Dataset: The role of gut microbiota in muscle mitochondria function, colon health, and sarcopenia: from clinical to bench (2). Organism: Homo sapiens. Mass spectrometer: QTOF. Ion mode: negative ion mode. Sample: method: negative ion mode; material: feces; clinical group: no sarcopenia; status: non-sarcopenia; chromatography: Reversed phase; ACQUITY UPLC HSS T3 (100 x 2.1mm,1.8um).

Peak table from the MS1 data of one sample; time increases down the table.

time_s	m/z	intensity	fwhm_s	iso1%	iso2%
222	201.025	3.6e2	22	-	-
222	184.883	4.1e2	16	-	-
222	146.091	3.4e2	13	-	-
222	181.086	3.1e2	2	-	-
222	291.988	3.0e2	8	-	-
223	281.248	8.4e2	143	-	-
223	173.013	3.3e2	13	-	-
223	184.098	3.2e2	2	-	-
223	254.855	2.5e2	4	-	-
224	159.066	5.1e2	3	-	-
224	217.865	3.5e2	4	-	-
225	223.846	8.4e2	13	-	-
225	232.059	4.0e2	5	-	-
225	178.952	3.3e2	3	-	-
225	261.134	3.1e2	6	-	-
225	113.989	3.0e2	5	-	-
226	217.850	3.3e2	3	-	-
226	166.834	3.0e2	12	-	-
226	222.952	9.9e2	51	-	-
226	257.139	5.4e2	6	-	-
226	185.875	4.4e2	11	-	-
226	194.956	4.1e2	12	-	-
226	514.892	3.0e2	42	-	-
227	168.914	3.9e2	5	-	-
228	141.017	8.4e2	52	-	-
228	99.082	7.2e2	28	-	-
228	181.839	3.9e2	17	-	-
229	391.140	6.7e2	2	-	-
229	167.908	3.2e2	6	-	-
229	92.929	2.9e2	4	-	-
230	217.864	4.3e2	3	-	-
230	199.098	5.7e2	63	-	-
230	256.822	3.2e2	5	-	-
231	283.155	9.5e2	3	-	-
231	240.051	4.4e2	2	-	-
231	219.124	3.8e2	10	-	-
232	195.933	8.0e2	24	-	-
232	243.898	6.5e2	14	-	-
233	339.086	3.8e2	6	-	-
233	187.097	2.7e2	2	-	-
233	363.941	2.7e2	4	-	-
233	569.226	8.0e2	2	-	-
233	507.235	7.6e2	3	-	-
233	166.866	4.6e2	44	-	-
233	529.216	3.9e2	2	-	-
234	233.092	8.4e2	2	-	-
235	307.930	3.7e2	5	-	-
235	385.908	7.7e2	4	-	-
235	387.905	6.3e2	3	-	-
235	345.097	4.7e2	6	-	-
236	265.998	1.0e3	4	-	-
236	328.993	8.5e2	3	-	-
236	301.974	7.1e2	4	-	-
236	323.901	6.4e2	4	-	-
236	290.927	5.9e2	3	-	-
236	323.045	5.0e2	3	-	-
236	254.949	4.2e2	71	-	-
236	313.017	2.6e2	2	-	-
236	432.060	9.3e2	3	-	-
236	535.127	8.2e2	2	-	-
236	467.032	8.0e2	3	-	-
236	370.881	7.2e2	3	-	-
236	225.012	6.4e2	3	-	-
236	405.042	6.1e2	2	-	-
236	238.980	6.0e2	3	-	-
236	92.027	6.0e2	2	-	-
236	299.092	5.5e2	3	-	-
236	372.878	5.5e2	3	-	-
236	300.971	5.3e2	2	-	-
236	586.069	5.3e2	2	-	-
236	438.017	4.8e2	2	-	-
236	386.045	4.8e2	2	-	-
236	289.920	4.3e2	3	-	-
236	354.913	3.8e2	4	-	-
236	331.887	3.7e2	2	-	-
236	93.035	3.7e2	2	-	-
236	1036.992	3.1e2	9	-	-
236	429.086	3.0e2	2	-	-
237	369.068	6.1e2	2	-	-
237	474.025	5.6e2	2	-	-
237	148.041	4.2e2	2	-	-
237	480.026	3.9e2	2	-	-
237	125.097	3.4e2	3	-	-
237	187.008	3.3e2	3	-	-
237	356.020	2.8e2	2	-	-
237	263.024	7.6e2	4	-	-
237	292.924	4.4e2	3	-	-
238	352.916	5.0e2	4	-	-
238	349.941	8.1e2	5	-	-
238	215.129	6.5e2	34	-	-
238	351.938	6.0e2	5	-	-
238	322.133	5.7e2	2	-	-
238	509.201	3.9e2	2	-	-
239	500.216	6.2e2	2	-	-
239	314.060	6.0e2	3	-	-
239	299.149	3.5e2	3	-	-
240	241.049	9.7e2	4	-	-
240	323.161	7.5e2	3	-	-
240	214.030	7.2e2	4	-	-
240	276.020	6.8e2	3	-	-
240	243.898	4.8e2	6	-	-
240	203.886	3.8e2	5	-	-
240	291.988	2.8e2	3	-	-
240	320.906	7.5e2	3	-	-
240	298.946	6.6e2	3	-	-
240	317.035	6.5e2	2	-	-
240	111.075	5.2e2	3	-	-
240	300.943	5.1e2	3	-	-
240	376.923	4.2e2	2	-	-
241	245.896	3.2e2	3	-	-
241	194.956	2.6e2	2	-	-
241	185.875	2.5e2	3	-	-
241	392.098	9.1e2	3	-	-
241	193.050	7.5e2	2	-	-
241	201.889	7.2e2	5	-	-
241	223.842	6.3e2	9	-	-
242	365.079	5.4e2	3	-	-
242	353.196	5.2e2	3	-	-
242	165.912	3.9e2	37	-	-
242	217.850	3.7e2	5	-	-
242	93.035	4.8e2	3	-	-
242	151.040	3.0e2	2	-	-
242	254.949	2.4e2	3	-	-
243	135.046	8.1e2	4	-	-
243	328.042	7.4e2	3	-	-
243	389.123	6.8e2	2	-	-
243	241.107	3.5e2	2	-	-
244	505.207	9.1e2	2	-	-
244	256.038	6.9e2	3	-	-
244	234.041	6.5e2	3	-	-
244	532.239	6.1e2	2	-	-
244	380.902	5.2e2	3	-	-
244	412.103	5.1e2	2	-	-
244	382.898	5.0e2	3	-	-
244	160.040	5.0e2	4	-	-
244	203.046	4.6e2	3	-	-
244	218.045	9.7e2	3	-	-
244	172.040	7.7e2	4	-	-
244	405.108	7.7e2	3	-	-
244	375.098	6.4e2	3	-	-
244	142.066	5.4e2	3	-	-
244	131.038	4.6e2	3	-	-
244	393.108	4.5e2	3	-	-
244	435.084	4.5e2	4	-	-
244	365.113	4.5e2	3	-	-
244	468.103	3.7e2	2	-	-
244	162.056	3.7e2	2	-	-
244	344.925	3.3e2	3	-	-
244	365.029	2.9e2	2	-	-
244	566.155	2.6e2	2	-	-
245	116.050	9.7e2	4	-	-
245	437.098	9.7e2	3	-	-
245	127.871	8.3e2	14	-	-
245	439.113	7.7e2	3	-	-
245	407.123	6.1e2	3	-	-
245	347.102	6.0e2	3	-	-
245	507.222	5.5e2	3	-	-
245	361.082	5.4e2	3	-	-
245	289.044	5.0e2	3	-	-
245	324.015	4.9e2	3	-	-
245	262.025	3.8e2	4	-	-
245	453.094	3.8e2	2	-	-
245	377.113	3.6e2	2	-	-
245	99.082	3.0e2	8	-	-
245	191.046	1.0e3	5	-	-
245	186.056	6.5e2	3	-	-
245	198.808	3.0e2	5	-	-
246	567.313	4.1e2	2	-	-
246	592.200	7.9e2	3	-	-
247	1036.992	3.1e2	3	-	-
247	253.827	2.9e2	7	-	-
247	268.953	3.1e2	3	-	-
248	453.248	4.4e2	2	-	-
249	609.181	7.1e2	2	-	-
249	217.864	3.2e2	6	-	-
250	187.098	5.1e2	15	-	-
250	467.227	7.9e2	3	-	-
250	203.886	4.6e2	11	-	-
250	184.881	3.2e2	21	-	-
251	343.081	7.0e2	4	-	-
251	213.113	5.2e2	80	-	-
251	113.989	3.6e2	19	-	-
251	97.960	3.5e2	8	-	-
251	145.862	3.2e2	8	-	-
252	287.148	5.6e2	3	-	-
252	181.839	3.2e2	24	-	-
252	231.123	4.0e2	2	-	-
253	523.325	6.5e2	2	-	-
253	122.894	4.8e2	51	-	-
253	439.069	4.4e2	2	-	-
253	499.281	4.3e2	2	-	-
253	254.949	4.2e2	33	-	-
253	437.054	4.4e2	2	-	-
253	245.895	3.6e2	11	-	-
254	194.956	4.9e2	16	-	-
254	168.887	3.4e2	13	-	-
254	181.087	7.0e2	2	-	-
254	365.972	6.4e2	3	-	-
254	326.085	2.5e2	2	-	-
255	263.091	5.2e2	2	-	-
